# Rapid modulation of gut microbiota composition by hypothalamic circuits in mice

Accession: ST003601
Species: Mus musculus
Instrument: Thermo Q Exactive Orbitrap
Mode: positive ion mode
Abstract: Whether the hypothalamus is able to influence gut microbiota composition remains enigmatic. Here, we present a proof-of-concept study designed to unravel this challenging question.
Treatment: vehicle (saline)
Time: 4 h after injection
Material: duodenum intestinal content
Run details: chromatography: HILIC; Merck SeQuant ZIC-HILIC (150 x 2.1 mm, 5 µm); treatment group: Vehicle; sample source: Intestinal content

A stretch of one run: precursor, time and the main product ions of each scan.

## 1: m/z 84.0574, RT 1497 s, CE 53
  <56.0009, 500>
  <56.0499, 1000>

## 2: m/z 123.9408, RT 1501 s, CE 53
  <65.0460, 372>
  <77.0914, 1000>
  <92.0034, 760>

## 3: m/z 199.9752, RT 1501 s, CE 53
  <62.1004, 718>
  <72.5484, 1000>
  <75.7401, 797>
  <125.6509, 862>
  <149.1852, 969>

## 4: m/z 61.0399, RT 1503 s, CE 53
  <51.2058, 185>
  <51.3222, 148>
  <61.0399, 1000>

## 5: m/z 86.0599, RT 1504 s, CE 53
  <58.0655, 232>
  <86.0602, 1000>

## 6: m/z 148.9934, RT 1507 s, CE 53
  <63.0591, 1000>
  <92.0023, 855>
  <100.8764, 894>

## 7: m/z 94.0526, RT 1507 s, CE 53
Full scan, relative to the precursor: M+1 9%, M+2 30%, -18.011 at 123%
  <52.0184, 747>
  <53.0264, 777>
  <92.0043, 1000>

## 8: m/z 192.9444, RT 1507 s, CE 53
  <57.1329, 673>
  <77.7347, 1000>
  <80.0246, 737>
  <112.8430, 883>
  <172.7584, 723>
  <188.7266, 774>

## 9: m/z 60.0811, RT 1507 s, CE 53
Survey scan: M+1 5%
  <60.0447, 53>
  <60.0559, 22>
  <60.0811, 1000>

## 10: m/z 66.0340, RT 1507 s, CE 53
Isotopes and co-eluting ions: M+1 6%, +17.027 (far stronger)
  <50.0779, 39>
  <54.3037, 32>
  <66.0341, 1000>

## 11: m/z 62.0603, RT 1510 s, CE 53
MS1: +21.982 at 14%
  <60.6954, 178>
  <62.0603, 1000>

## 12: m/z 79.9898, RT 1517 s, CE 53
  <50.6059, 810>
  <53.0219, 1000>
  <54.3512, 913>
  <59.3955, 988>
  <61.3528, 852>
  <67.9891, 829>

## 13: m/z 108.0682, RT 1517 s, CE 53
  <54.9416, 204>
  <62.9998, 1000>
  <72.0809, 403>
  <97.9914, 300>

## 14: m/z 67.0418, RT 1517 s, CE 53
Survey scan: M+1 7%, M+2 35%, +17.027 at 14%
  <66.0341, 610>
  <67.0293, 1000>

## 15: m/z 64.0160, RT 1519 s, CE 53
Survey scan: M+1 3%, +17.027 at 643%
  <51.1970, 486>
  <64.0184, 1000>

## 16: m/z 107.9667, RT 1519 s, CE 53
  <62.9998, 1000>
  <72.0809, 344>

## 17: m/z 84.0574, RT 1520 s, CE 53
  <56.0498, 1000>
  <56.9567, 335>

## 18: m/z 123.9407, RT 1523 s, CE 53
  <73.9051, 658>
  <77.0911, 1000>
  <92.0006, 715>

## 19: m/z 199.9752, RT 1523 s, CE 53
  <51.6388, 366>
  <56.8099, 378>
  <59.7637, 418>
  <72.0806, 395>
  <92.0020, 1000>
  <114.1797, 454>
  <197.7956, 449>

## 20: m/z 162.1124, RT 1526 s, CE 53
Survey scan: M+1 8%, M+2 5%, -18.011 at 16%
  <51.3051, 835>
  <68.7710, 921>
  <92.5882, 1000>
  <157.4127, 983>

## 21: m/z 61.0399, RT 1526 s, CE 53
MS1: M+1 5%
  <52.0793, 95>
  <54.1627, 94>
  <54.7408, 119>
  <61.0399, 1000>

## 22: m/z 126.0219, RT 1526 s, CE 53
  <53.0389, 1000>
  <80.0493, 673>
  <81.0334, 402>
  <108.0443, 861>
  <110.1124, 471>

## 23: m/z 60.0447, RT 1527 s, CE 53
  <60.0447, 48>
  <60.0560, 20>
  <60.0811, 1000>

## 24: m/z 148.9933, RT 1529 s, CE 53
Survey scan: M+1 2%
  <55.8050, 637>
  <59.4575, 687>
  <61.4194, 702>
  <67.0248, 711>
  <67.2057, 704>
  <87.4901, 913>
  <97.7869, 854>
  <107.9665, 1000>
  <116.7195, 873>
  <117.4557, 837>
  <121.4464, 872>
  <127.6751, 760>

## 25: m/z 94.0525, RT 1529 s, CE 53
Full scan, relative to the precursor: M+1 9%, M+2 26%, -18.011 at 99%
  <52.0186, 741>
  <60.3238, 538>
  <63.7507, 585>
  <63.8363, 581>
  <76.3357, 641>
  <76.4979, 701>
  <84.7485, 653>
  <92.0013, 1000>
  <94.0530, 808>

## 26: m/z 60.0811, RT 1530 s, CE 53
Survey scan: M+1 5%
  <60.0448, 47>
  <60.0560, 16>
  <60.0811, 1000>

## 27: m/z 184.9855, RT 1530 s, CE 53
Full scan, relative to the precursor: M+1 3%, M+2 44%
  <50.2022, 505>
  <51.2411, 542>
  <75.6632, 661>
  <92.0020, 1000>
  <101.3847, 600>

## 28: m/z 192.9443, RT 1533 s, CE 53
  <55.9757, 656>
  <57.4735, 644>
  <65.9283, 661>
  <68.6544, 750>
  <92.0036, 1000>
  <100.7592, 658>

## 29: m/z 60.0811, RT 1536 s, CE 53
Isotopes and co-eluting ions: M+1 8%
  <50.9478, 1000>
  <51.1977, 999>

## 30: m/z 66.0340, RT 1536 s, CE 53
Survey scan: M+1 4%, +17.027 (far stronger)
  <53.1352, 44>
  <54.4025, 35>
  <66.0341, 1000>
